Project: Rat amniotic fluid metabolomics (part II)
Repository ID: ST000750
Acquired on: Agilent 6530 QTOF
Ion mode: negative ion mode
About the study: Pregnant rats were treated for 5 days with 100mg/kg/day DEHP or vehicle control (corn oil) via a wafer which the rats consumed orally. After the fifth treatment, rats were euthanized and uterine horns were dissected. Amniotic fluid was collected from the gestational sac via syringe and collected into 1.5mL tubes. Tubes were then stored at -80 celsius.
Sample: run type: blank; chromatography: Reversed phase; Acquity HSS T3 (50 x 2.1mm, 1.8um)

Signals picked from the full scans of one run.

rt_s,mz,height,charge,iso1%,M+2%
1454,581.447,2.9e3,-,-,-
1454,981.520,2.1e3,-,-,-
1454,732.498,2.0e3,1,59,28
1455,830.497,3.6e3,1,55,-
1455,936.506,2.6e3,1,68,31
1455,910.453,1.5e3,-,-,-
1456,918.548,1.1e4,1,53,20
1456,980.517,3.5e3,-,-,-
1456,808.549,1.4e3,1,54,-
1456,770.514,5.5e3,1,53,17
1456,132.868,2.2e3,-,-,-
1456,876.574,1.9e3,1,57,25
1457,761.583,1.0e4,-,-,-
1457,788.516,1.8e3,1,52,-
1457,799.596,1.7e3,-,-,-
1457,511.416,1.4e3,-,-,-
1458,894.549,8.3e3,1,48,16
1458,956.519,2.0e3,1,52,-
1458,912.505,2.5e3,1,68,27
1459,561.487,3.2e3,-,-,-
1459,708.499,2.8e3,-,-,-
1459,696.499,2.7e3,1,62,-
1459,696.494,2.9e3,1,57,-
1459,886.442,1.7e3,1,55,-
1461,870.554,1.6e3,-,-,-
1463,723.515,5.6e3,-,-,-
1464,572.482,2.6e3,1,57,48
1464,749.523,1.5e3,-,-,-
1464,663.410,2.0e3,1,40,39
1465,870.550,7.6e3,1,54,18
1465,876.577,4.9e3,1,63,-
1465,888.505,2.9e3,1,52,25
1465,932.520,2.3e3,1,53,19
1466,788.975,4.6e3,1,21,-
1466,159.947,2.3e3,-,-,-
1467,776.532,2.2e3,1,61,-
1467,173.928,9.2e3,-,-,-
1467,842.549,7.3e3,1,59,45
1467,920.565,6.1e3,1,59,18
1467,734.515,3.9e3,1,47,-
